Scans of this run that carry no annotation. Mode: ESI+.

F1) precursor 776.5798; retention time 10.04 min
[184.072,100]
[385.273,50]
[386.277,13]
[392.292,11]
[387.280,5]
[307.299,4]
[635.544,3]

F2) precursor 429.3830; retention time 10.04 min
[165.091,100]
[177.089,21]
[137.095,20]
[205.122,20]
[163.110,19]
[166.093,17]
[179.103,15]
[219.137,14]
[191.106,12]
[149.093,11]
[67.054,9]
[137.058,8]
[193.121,8]
[71.085,8]
[139.073,8]
[177.131,7]
[175.109,7]
[107.085,6]
[179.067,6]
[178.128,5]
[176.078,5]
[203.145,5]

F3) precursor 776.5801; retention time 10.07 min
[184.072,100]
[385.274,57]
[386.276,15]
[392.291,11]
[307.298,5]
[635.540,4]

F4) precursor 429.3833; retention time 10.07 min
[165.090,100]
[177.090,15]
[191.104,15]
[163.111,15]
[137.094,11]
[149.095,11]
[187.111,10]
[205.120,10]
[175.111,9]
[166.092,8]
[167.068,7]
[233.152,7]
[206.124,6]
[219.136,6]
[201.127,6]
[178.095,5]
[109.099,4]
[181.082,4]
[107.085,4]
[147.116,4]
[121.099,4]
[427.302,4]

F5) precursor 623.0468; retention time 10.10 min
[540.005,100]
[477.986,33]
[558.016,27]
[262.251,25]
[475.993,20]
[455.986,18]
[393.969,17]
[541.014,10]
[415.977,8]
[269.935,6]
[413.979,6]
[289.940,5]
[351.961,5]
[478.996,5]
[354.950,4]
[559.024,4]
[331.957,4]

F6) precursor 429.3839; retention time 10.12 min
[165.089,100]
[177.090,20]
[191.105,19]
[163.110,18]
[205.121,15]
[149.095,14]
[166.093,10]
[137.094,9]
[219.136,9]
[175.110,6]
[95.084,6]
[177.126,5]
[201.125,4]
[109.100,4]
[173.094,4]
[187.110,4]
[135.079,4]
[107.084,4]
[233.154,4]
[159.116,3]
[150.097,3]
[189.125,3]

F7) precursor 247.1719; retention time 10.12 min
[124.086,100]
[148.087,16]
[107.060,10]
[125.087,6]
[165.112,5]

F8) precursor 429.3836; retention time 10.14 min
[165.089,100]
[163.110,21]
[177.090,19]
[205.122,16]
[149.094,16]
[191.106,15]
[137.095,10]
[166.093,10]
[219.137,8]
[175.109,6]
[203.105,5]
[187.111,4]
[109.099,4]
[206.124,4]
[135.078,4]
[177.126,3]
[201.127,3]
[233.155,3]
[95.084,3]
[107.084,3]
[167.072,3]

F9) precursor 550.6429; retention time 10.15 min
[407.210,100]
[323.162,97]
[548.383,97]
[547.362,96]
[197.135,89]
[351.183,82]
[319.186,81]
[237.113,80]
[169.097,79]
[193.083,75]

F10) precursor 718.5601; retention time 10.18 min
[184.072,100]
[577.522,57]
[578.523,19]
[221.083,6]
[540.473,6]
[89.060,5]
[579.545,5]
[95.083,5]
[85.097,4]

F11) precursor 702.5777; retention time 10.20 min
[184.072,100]
[185.074,3]

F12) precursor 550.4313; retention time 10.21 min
[119.084,100]
[173.130,93]
[131.083,68]
[145.100,59]
[197.132,55]
[105.069,53]
[159.115,52]
[157.099,45]
[121.100,42]
[133.100,38]
[199.146,36]
[107.085,35]
[198.136,35]
[209.131,33]
[171.115,33]
[183.115,32]
[169.099,31]
[181.099,30]
[211.148,26]
[158.105,25]
[161.131,24]
[185.130,23]

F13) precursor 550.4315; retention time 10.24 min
[145.100,100]
[143.085,88]
[173.134,80]
[181.099,78]
[159.114,75]
[133.101,65]
[197.131,63]
[121.102,61]
[265.193,60]
[199.147,58]
[157.098,57]
[223.146,56]
[171.118,56]
[211.150,55]
[548.338,54]
[95.086,52]
[207.113,52]
[295.156,50]
[119.084,47]
[238.176,40]
[187.148,40]
[146.107,39]

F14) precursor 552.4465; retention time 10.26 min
[550.628,100]
[185.130,25]
[159.117,23]
[145.098,22]
[133.099,19]
[171.114,14]
[105.070,12]
[197.132,12]
[211.145,11]
[209.126,11]
[147.112,9]
[93.073,9]
[173.130,9]
[283.117,8]
[131.085,7]
[195.118,7]
[122.033,6]
[199.156,6]
[237.109,6]
[91.053,6]
[367.221,6]
[493.286,6]

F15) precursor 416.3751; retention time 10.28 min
[151.074,100]
[150.066,21]
[191.104,15]
[152.079,8]
[177.090,6]
[153.085,4]
[357.160,4]

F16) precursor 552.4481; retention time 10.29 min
[550.629,100]
[119.084,11]
[121.100,10]
[197.133,10]
[144.091,9]
[157.100,9]
[146.112,8]
[107.084,8]
[183.118,7]
[142.078,7]
[135.114,7]
[174.135,7]
[159.113,7]
[147.114,7]
[145.098,6]
[173.131,6]
[253.194,6]
[111.077,5]
[197.080,5]
[235.147,5]
[125.089,5]
[251.125,5]

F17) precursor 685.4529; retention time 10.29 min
[184.072,100]
[251.127,10]
[124.998,6]
[115.962,6]
[329.091,6]
[98.990,6]
[237.111,5]

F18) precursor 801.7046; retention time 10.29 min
[184.072,100]
[385.272,27]
[621.487,24]
[745.472,14]
[185.074,11]
[755.502,10]
[386.275,7]
[798.545,7]
[756.503,6]
[86.095,5]
[658.528,5]
[746.486,5]
[799.544,5]
[418.309,5]
[146.982,4]
[622.497,4]
[124.998,3]
[164.007,3]
[599.503,3]
[419.309,3]

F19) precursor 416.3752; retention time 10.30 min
[151.074,100]
[150.067,20]
[191.105,11]
[123.079,10]
[152.082,8]
[107.049,7]
[119.085,6]
[122.071,5]
[177.097,3]

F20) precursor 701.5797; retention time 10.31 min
[184.073,100]
[185.077,11]
[561.532,5]
[355.067,4]
[311.146,4]
[177.094,4]
[641.521,4]
[658.409,4]
[698.992,3]

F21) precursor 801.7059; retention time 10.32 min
[184.071,100]
[621.486,21]
[745.475,18]
[385.271,15]
[386.275,11]
[798.543,10]
[146.981,9]
[755.502,9]
[746.475,8]
[799.551,7]
[164.008,6]
[185.072,6]
[622.510,5]
[756.503,5]
[487.217,5]
[86.096,3]
[657.530,3]
[747.478,3]
[658.543,3]
[418.304,3]

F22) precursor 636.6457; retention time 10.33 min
[264.267,100]
[282.278,25]
[265.271,16]
[252.266,9]
[268.298,7]
[250.244,6]
[237.107,6]
[603.440,5]
[283.276,5]
[633.439,5]
[575.333,4]
[634.518,4]
[601.615,4]
[121.108,4]
[195.097,4]
[251.115,4]
[278.282,4]

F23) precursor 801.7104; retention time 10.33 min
[184.072,100]
[745.479,25]
[621.491,24]
[385.272,20]
[146.981,14]
[798.539,12]
[418.309,11]
[799.550,10]
[164.010,8]
[755.489,7]
[386.276,6]
[746.492,6]
[622.493,6]
[661.559,6]
[623.485,4]
[756.495,4]
[185.075,4]
[599.501,3]
[657.517,3]
[249.104,3]

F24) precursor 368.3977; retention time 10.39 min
[102.090,100]
[88.074,80]
[237.106,58]
[83.084,54]
[116.110,46]
[242.249,37]
[107.083,32]
[163.146,30]
[135.117,29]
[73.048,26]
[200.194,24]
[103.092,24]
[172.174,23]
[85.099,23]
[309.165,23]
[95.089,22]
[266.997,21]
[223.094,21]

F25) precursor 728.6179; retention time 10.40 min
[184.072,100]
[264.268,30]
[548.543,14]
[685.443,10]
[236.234,7]
[710.592,5]
[185.079,5]
[530.533,4]
[686.444,4]
[282.282,4]
[253.270,3]

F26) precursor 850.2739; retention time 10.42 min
[355.068,100]
[371.100,53]
[356.070,39]
[299.064,23]
[429.086,19]
[372.101,18]
[446.119,18]
[223.062,18]
[445.121,18]
[184.073,17]
[359.027,16]
[357.068,14]
[430.092,14]
[341.017,13]
[297.079,12]
[281.050,11]
[221.081,8]
[360.028,8]
[431.095,8]
[373.092,7]
[285.009,6]
[447.112,4]

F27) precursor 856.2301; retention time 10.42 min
[355.069,100]
[184.072,68]
[356.066,62]
[357.066,61]
[373.096,60]
[371.101,49]
[374.100,47]
[223.064,44]
[431.083,43]
[372.100,37]
[429.090,32]
[854.459,24]
[281.045,23]
[224.064,23]
[341.014,23]
[447.123,22]
[430.086,21]
[361.026,21]
[375.090,19]
[358.070,18]
[432.080,16]
[448.115,15]

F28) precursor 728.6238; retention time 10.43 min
[184.072,100]
[685.435,19]
[686.434,13]
[236.235,9]
[125.001,8]
[264.265,8]
[687.435,7]
[265.268,6]
[197.075,6]
[408.305,5]
[185.080,5]
[311.144,4]
[425.263,4]
[530.531,4]
[190.900,4]
[710.580,4]

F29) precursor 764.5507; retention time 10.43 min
[184.072,100]
[623.507,19]
[185.074,16]
[627.532,11]
[624.517,9]
[628.547,6]
[764.543,6]
[369.197,5]
[425.213,5]
[433.298,5]
[330.274,5]
[625.510,5]
[105.068,4]
[67.056,4]
[425.185,4]
[186.075,4]

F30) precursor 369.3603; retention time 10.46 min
[147.116,100]
[161.131,72]
[109.100,64]
[95.085,52]
[105.068,51]
[135.116,49]
[119.084,46]
[81.069,38]
[107.084,35]
[133.101,34]
[93.069,27]
[175.148,25]
[121.100,24]
[149.130,23]
[123.116,22]
[159.116,21]
[91.053,20]
[145.101,17]
[67.054,17]
[148.117,15]
[215.178,15]
[83.085,12]

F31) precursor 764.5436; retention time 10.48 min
[184.072,100]
[623.505,34]
[624.507,30]
[625.510,16]
[627.541,14]
[185.077,13]
[628.535,5]
[761.602,5]
[187.144,4]
[131.083,4]

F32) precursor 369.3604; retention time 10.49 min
[147.116,100]
[161.131,66]
[95.085,63]
[109.100,56]
[135.115,43]
[107.084,41]
[105.069,40]
[119.085,39]
[133.100,37]
[81.069,36]
[121.100,35]
[175.147,30]
[93.069,23]
[91.053,21]
[149.131,18]
[145.100,16]
[67.054,16]
[159.115,15]
[79.053,15]
[215.176,15]
[123.116,14]
[83.085,14]

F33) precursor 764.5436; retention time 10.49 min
[184.072,100]
[623.502,52]
[624.511,13]
[185.075,7]
[627.532,6]
[239.233,6]
[625.507,4]
[109.100,3]

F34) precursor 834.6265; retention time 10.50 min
[184.072,100]
[185.076,9]
[832.576,6]
[830.564,5]
[649.513,5]
[386.291,4]
[504.351,4]
[522.382,4]
[771.475,3]

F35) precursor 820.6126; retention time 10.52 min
[184.072,100]
[185.076,13]
[820.615,11]
[816.592,9]
[89.060,8]
[817.589,8]
[125.092,6]
[124.087,4]
[758.514,4]
[613.595,4]
[818.604,4]
[233.823,4]
[146.983,4]
[463.413,4]

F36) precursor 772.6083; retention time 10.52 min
[184.072,100]
[385.275,18]
[185.077,11]
[392.290,6]
[770.641,5]
[769.661,4]
[628.537,4]
[770.692,3]
[89.060,3]

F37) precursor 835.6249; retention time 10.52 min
[184.073,100]
[832.592,10]
[833.594,8]
[648.496,5]
[146.980,5]
[120.088,4]
[86.095,4]
[752.001,4]
[779.505,4]
[302.189,4]
[773.509,3]
[648.541,3]
[831.573,3]
[649.504,3]
[185.073,3]
[263.127,3]
[612.067,3]
[780.543,3]

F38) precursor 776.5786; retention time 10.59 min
[184.072,100]
[385.273,51]
[597.482,25]
[721.476,19]
[146.981,13]
[392.291,12]
[386.275,8]
[722.473,8]
[598.488,6]
[184.115,5]
[355.068,5]
[305.089,4]
[267.000,4]
[124.998,4]
[381.188,4]
[393.289,4]
[267.121,4]
[733.499,3]
[285.009,3]

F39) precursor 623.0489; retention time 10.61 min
[540.006,100]
[477.990,29]
[558.015,25]
[475.998,13]
[331.951,12]
[541.011,12]
[455.987,11]
[413.977,10]
[415.970,9]
[351.963,9]
[393.972,9]
[457.980,6]
[353.958,6]
[289.941,5]

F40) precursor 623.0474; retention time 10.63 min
[540.005,100]
[477.989,33]
[558.016,22]
[393.971,18]
[475.989,17]
[455.987,15]
[415.970,10]
[413.983,10]
[457.984,8]
[295.149,7]
[274.927,6]
[602.023,6]
[541.004,6]
[559.018,6]
[478.986,5]
[336.946,5]
[373.961,5]
[371.971,5]
[291.945,5]
[538.008,4]

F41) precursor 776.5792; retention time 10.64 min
[184.072,100]
[721.479,33]
[146.980,28]
[597.486,27]
[385.275,24]
[598.488,10]
[772.585,9]
[386.269,8]
[381.193,8]
[575.501,7]
[722.480,6]
[466.254,5]
[307.295,5]
[774.612,5]
[723.487,5]
[355.062,4]
[774.525,4]
[173.127,4]
[185.081,4]
[225.059,4]
[107.084,4]
[325.155,4]

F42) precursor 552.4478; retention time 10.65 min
[550.627,100]
[173.129,17]
[157.102,16]
[185.132,14]
[209.130,14]
[460.373,12]
[159.116,11]
[193.086,11]
[123.042,9]
[119.087,9]
[120.087,9]
[187.148,8]
[145.100,8]
[93.067,7]
[223.095,7]
[133.101,7]
[309.170,7]
[195.117,6]
[172.125,6]
[505.264,6]
[183.114,6]
[237.109,6]

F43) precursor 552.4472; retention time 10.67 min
[550.626,100]
[107.085,45]
[119.085,41]
[171.116,40]
[209.131,38]
[145.100,37]
[147.115,32]
[157.098,29]
[159.115,29]
[133.099,27]
[183.117,26]
[460.370,26]
[211.146,25]
[173.131,25]
[175.149,25]
[185.131,24]
[197.132,23]
[121.101,23]
[239.179,20]
[129.067,20]
[105.069,19]
[161.130,19]

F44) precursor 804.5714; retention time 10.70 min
[184.072,100]
[621.486,14]
[146.980,13]
[749.515,9]
[745.479,9]
[746.480,9]
[625.519,7]
[622.488,5]
[623.497,5]
[86.096,4]
[626.524,4]
[385.267,4]
[603.540,4]
[185.074,3]

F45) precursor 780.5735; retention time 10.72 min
[184.072,100]
[597.486,24]
[146.980,22]
[721.477,16]
[722.487,10]
[598.490,9]
[575.501,8]
[86.095,5]
[185.076,5]
[723.495,3]

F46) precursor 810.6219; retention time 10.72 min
[184.072,100]
[808.580,12]
[185.074,6]
[146.980,6]
[625.522,5]
[749.511,4]
[808.498,3]

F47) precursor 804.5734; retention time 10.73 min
[184.072,100]
[804.563,22]
[745.479,18]
[146.981,17]
[621.490,9]
[749.502,9]
[625.514,7]
[746.479,6]
[623.493,5]
[622.492,4]
[185.077,4]
[86.096,4]
[195.098,3]

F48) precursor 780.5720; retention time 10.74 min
[184.072,100]
[597.487,21]
[721.481,21]
[146.981,18]
[575.502,11]
[722.479,9]
[598.488,7]
[576.511,4]
[185.078,3]
[86.096,3]

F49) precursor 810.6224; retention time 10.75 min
[184.073,100]
[808.583,12]
[185.076,5]
[749.516,4]

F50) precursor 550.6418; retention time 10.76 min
[298.346,100]
[223.097,74]
[251.121,58]
[255.207,42]
[121.101,41]
[133.099,41]
[165.052,38]
[261.104,37]
[256.214,36]
[445.357,36]
[363.175,35]

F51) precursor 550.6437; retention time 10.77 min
[547.322,100]
[298.349,80]
[409.238,76]
[547.403,73]
[209.073,67]
[295.146,66]
[193.081,64]
[323.148,63]
[253.099,61]
[197.077,60]
[263.125,55]
[123.042,53]
[177.091,52]

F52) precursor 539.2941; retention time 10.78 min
[264.267,100]
[282.281,30]
[265.271,28]
[236.235,11]
[252.268,8]
[537.255,8]
[293.138,8]
[284.287,7]
[497.277,7]
[177.088,5]
[502.504,5]
[295.151,5]
[79.055,5]
[370.192,4]
[256.260,4]
[537.440,4]
[249.133,4]
[333.215,4]
[479.220,4]
[537.295,4]
[237.111,4]
[193.079,4]

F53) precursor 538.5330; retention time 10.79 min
[264.267,100]
[265.272,32]
[282.278,29]
[252.270,8]
[236.236,7]
[251.124,5]
[283.287,3]
[293.137,3]

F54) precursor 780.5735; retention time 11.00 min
[721.479,100]
[146.981,99]
[597.486,91]
[184.072,71]
[598.485,49]
[722.482,48]
[575.503,33]
[778.613,23]
[723.488,18]
[86.095,16]
[599.501,13]
[576.512,12]
[577.496,5]
[236.235,4]
[239.234,4]
[721.337,4]

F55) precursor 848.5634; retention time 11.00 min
[780.552,100]
[781.560,51]
[721.482,26]
[597.479,14]
[782.551,14]
[778.617,12]
[146.980,9]
[722.476,9]
[502.331,7]
[371.102,5]
[184.074,5]
[700.600,4]

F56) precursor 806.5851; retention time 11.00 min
[184.072,100]
[146.981,10]
[749.512,9]
[625.521,9]
[804.548,7]
[185.073,6]
[804.635,6]
[745.483,5]
[621.480,5]
[86.095,4]
[622.483,4]
[124.998,3]

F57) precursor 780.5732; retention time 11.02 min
[721.479,100]
[597.487,100]
[146.980,99]
[184.072,75]
[722.480,37]
[598.487,34]
[575.505,27]
[778.620,25]
[86.095,17]
[576.508,15]
[723.490,12]
[599.492,8]
[502.332,7]
[263.235,5]
[465.237,4]
[577.510,4]
[724.482,3]
[83.087,3]
[600.500,3]

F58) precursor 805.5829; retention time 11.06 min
[184.072,100]
[86.096,10]
[639.490,8]
[146.980,7]
[745.475,7]
[185.074,7]
[749.507,6]
[621.490,6]
[625.522,5]
[626.533,4]
[746.490,3]
[751.526,3]

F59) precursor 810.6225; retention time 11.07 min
[184.072,100]
[808.587,14]
[146.980,6]
[185.077,6]
[625.519,4]
[749.504,3]

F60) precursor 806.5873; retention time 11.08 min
[184.072,100]
[804.633,17]
[745.477,9]
[804.554,8]
[749.517,8]
[621.489,7]
[146.981,5]
[750.517,4]
[625.518,3]
[746.482,3]
[185.074,3]

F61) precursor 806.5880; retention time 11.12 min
[184.072,100]
[146.979,11]
[804.544,9]
[745.480,5]
[804.622,5]
[749.512,4]
[621.489,4]
[746.480,4]
[185.077,3]
[750.513,3]
[747.478,3]

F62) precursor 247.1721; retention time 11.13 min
[124.086,100]
[148.087,14]
[83.061,10]
[165.113,8]
[66.037,5]
[76.931,4]
[107.058,4]
[96.043,4]

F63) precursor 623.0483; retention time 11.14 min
[540.004,100]
[477.988,36]
[558.009,22]
[541.006,19]
[117.958,18]
[393.966,18]
[475.997,16]
[123.040,15]
[265.100,14]
[455.980,13]
[352.942,12]
[331.952,12]
[621.332,12]
[478.977,11]
[309.954,11]
[415.962,11]
[237.109,9]
[413.977,9]
[619.423,9]
[295.149,8]
[206.966,8]
[267.023,8]

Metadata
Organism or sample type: Homo sapiens
Mass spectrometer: maXis
Material: blood serum
Clinical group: inflammatory bowel disease
Dataset: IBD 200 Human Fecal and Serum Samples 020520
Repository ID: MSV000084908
